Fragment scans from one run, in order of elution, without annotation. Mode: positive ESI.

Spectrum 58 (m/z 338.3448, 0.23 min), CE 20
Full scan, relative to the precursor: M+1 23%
[338.341,100]  [90.056,61].

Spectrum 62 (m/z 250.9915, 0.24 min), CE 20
[223.978,100]  [241.987,96]  [196.966,55]  [250.988,54].

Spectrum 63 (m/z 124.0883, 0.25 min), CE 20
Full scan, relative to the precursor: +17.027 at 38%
[122.097,100].

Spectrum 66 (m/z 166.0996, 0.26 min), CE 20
[124.088,100].

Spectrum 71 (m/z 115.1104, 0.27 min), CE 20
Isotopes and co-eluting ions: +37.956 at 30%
[72.081,100]  [70.065,58].

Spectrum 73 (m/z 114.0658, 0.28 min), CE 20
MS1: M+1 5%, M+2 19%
[114.067,100]  [70.066,76].

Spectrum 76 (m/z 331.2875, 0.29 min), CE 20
[91.055,100]  [149.024,36].

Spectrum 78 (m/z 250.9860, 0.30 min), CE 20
[223.978,100]  [241.989,86]  [196.967,76]  [250.989,59].

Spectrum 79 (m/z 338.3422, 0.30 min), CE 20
[338.341,100]  [90.056,55].

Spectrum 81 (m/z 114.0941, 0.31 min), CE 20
[70.066,100].

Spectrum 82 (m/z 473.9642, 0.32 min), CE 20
[464.957,100].

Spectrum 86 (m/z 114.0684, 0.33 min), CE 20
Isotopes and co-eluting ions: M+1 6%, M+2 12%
[70.065,100]  [114.067,85].

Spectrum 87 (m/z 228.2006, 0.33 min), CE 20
[95.086,100]  [109.101,76].

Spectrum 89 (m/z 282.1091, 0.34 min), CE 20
[73.029,100].

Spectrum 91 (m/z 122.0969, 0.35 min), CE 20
[122.097,100].

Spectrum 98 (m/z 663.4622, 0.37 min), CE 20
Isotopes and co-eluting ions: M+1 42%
[663.457,100].

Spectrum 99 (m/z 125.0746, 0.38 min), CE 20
[125.072,100].

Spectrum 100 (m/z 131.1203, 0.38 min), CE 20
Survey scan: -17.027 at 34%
[86.097,100].

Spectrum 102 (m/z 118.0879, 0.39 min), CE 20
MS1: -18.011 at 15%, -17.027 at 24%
[72.081,100].

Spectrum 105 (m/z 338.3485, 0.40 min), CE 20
[338.344,100].

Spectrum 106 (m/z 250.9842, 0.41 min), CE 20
[223.977,100]  [241.988,91]  [196.965,63]  [250.986,37].

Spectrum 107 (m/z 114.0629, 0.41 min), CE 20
[114.067,100]  [70.065,49].

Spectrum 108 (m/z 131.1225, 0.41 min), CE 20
[86.098,100].

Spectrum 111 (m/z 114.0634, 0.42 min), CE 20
[70.066,100]  [114.067,86].

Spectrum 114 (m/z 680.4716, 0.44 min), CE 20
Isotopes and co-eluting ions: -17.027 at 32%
[663.455,100]  [664.460,48]  [607.392,20]  [665.464,11].

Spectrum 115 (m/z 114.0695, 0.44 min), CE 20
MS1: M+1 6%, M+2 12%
[114.067,100]  [70.065,97].

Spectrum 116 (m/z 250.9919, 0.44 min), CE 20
[241.988,100]  [223.978,92]  [196.967,59].

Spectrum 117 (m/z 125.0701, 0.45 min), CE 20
[125.073,100]  [84.045,95].

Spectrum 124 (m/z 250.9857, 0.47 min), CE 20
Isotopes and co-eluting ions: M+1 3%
[223.978,100]  [241.987,65]  [196.967,56]  [250.989,43].

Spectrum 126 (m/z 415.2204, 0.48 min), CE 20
[119.087,100].

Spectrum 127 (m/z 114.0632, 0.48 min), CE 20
[70.065,100].

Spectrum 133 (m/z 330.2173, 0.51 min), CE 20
[91.055,100]  [149.027,51].

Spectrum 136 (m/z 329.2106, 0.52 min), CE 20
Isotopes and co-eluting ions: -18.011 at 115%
[91.054,100]  [149.024,51].

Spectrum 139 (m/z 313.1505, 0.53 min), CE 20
[91.055,100]  [149.023,29]  [311.203,27].

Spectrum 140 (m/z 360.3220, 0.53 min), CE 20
[114.067,100].

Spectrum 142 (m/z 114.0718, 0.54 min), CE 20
[70.065,100].

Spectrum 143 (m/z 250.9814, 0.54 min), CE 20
[241.988,100]  [223.979,93]  [196.968,64].

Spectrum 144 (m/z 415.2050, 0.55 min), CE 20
[119.086,100]  [135.082,29].

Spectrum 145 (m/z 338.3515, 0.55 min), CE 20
[90.056,100].

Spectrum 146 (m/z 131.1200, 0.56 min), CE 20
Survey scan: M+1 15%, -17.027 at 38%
[86.097,100].

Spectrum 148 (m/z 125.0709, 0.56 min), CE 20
[125.073,100].

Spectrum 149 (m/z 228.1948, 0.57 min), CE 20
[95.087,100].

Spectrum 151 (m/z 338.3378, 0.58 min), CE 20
[338.341,100].

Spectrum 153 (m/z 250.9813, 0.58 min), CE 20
[241.987,100]  [223.978,91]  [196.965,75].

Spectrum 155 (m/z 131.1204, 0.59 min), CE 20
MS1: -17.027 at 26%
[86.097,100]  [89.070,27]  [131.119,23].

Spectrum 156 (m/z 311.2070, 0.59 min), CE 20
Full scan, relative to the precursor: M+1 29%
[91.054,100]  [149.024,23].

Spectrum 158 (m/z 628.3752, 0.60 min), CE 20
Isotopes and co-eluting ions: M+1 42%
[628.375,100].

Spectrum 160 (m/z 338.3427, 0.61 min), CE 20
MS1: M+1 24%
[338.343,100]  [90.055,90].

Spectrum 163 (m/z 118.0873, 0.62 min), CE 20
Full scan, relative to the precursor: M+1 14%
[72.081,100].

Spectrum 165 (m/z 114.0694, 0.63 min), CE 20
[114.067,100]  [70.065,44].

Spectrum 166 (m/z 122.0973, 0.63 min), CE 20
[122.097,100].

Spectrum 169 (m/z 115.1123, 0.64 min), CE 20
[72.081,100]  [70.066,49].

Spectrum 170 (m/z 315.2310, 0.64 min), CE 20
[91.055,100]  [149.024,36]  [315.231,23].

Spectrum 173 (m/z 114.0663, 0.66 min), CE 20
[114.068,100]  [70.065,80].

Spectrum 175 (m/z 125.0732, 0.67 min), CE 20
[125.072,100].

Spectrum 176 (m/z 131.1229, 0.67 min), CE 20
[86.097,100].

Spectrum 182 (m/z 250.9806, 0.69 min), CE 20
[223.977,100]  [241.987,82]  [196.967,50].

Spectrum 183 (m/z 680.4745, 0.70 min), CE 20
[663.455,100]  [664.460,53]  [607.397,22]  [665.464,13]  [608.390,11].

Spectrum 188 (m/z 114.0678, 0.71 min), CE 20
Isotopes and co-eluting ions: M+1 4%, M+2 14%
[114.066,100]  [70.066,91].

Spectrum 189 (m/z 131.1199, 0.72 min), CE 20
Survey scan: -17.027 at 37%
[86.096,100].

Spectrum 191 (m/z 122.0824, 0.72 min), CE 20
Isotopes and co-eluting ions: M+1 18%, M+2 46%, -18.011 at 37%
[122.097,100].

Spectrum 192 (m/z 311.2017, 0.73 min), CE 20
[91.055,100]  [311.201,64]  [149.024,35].

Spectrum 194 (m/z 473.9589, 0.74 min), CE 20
[473.957,100].

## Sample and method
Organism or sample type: Homo sapiens
Acquired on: Bruker Impact II QqTOF
Study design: Serum metabolomics of adults with NAFLD-related cirrhosis, grouped as compensated or decompensated at baseline. The study asks whether serum metabolic signatures support gut microbial signatures of hepatic decompensation.
Clinical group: compensated NAFLD-related cirrhosis
Method: HILIC; SeQuant ZIC-pHILIC Column; Bruker Impact II QqTOF
Material: serum
Sample: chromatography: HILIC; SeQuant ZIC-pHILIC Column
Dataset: Cirrhosis-related metabolomics study
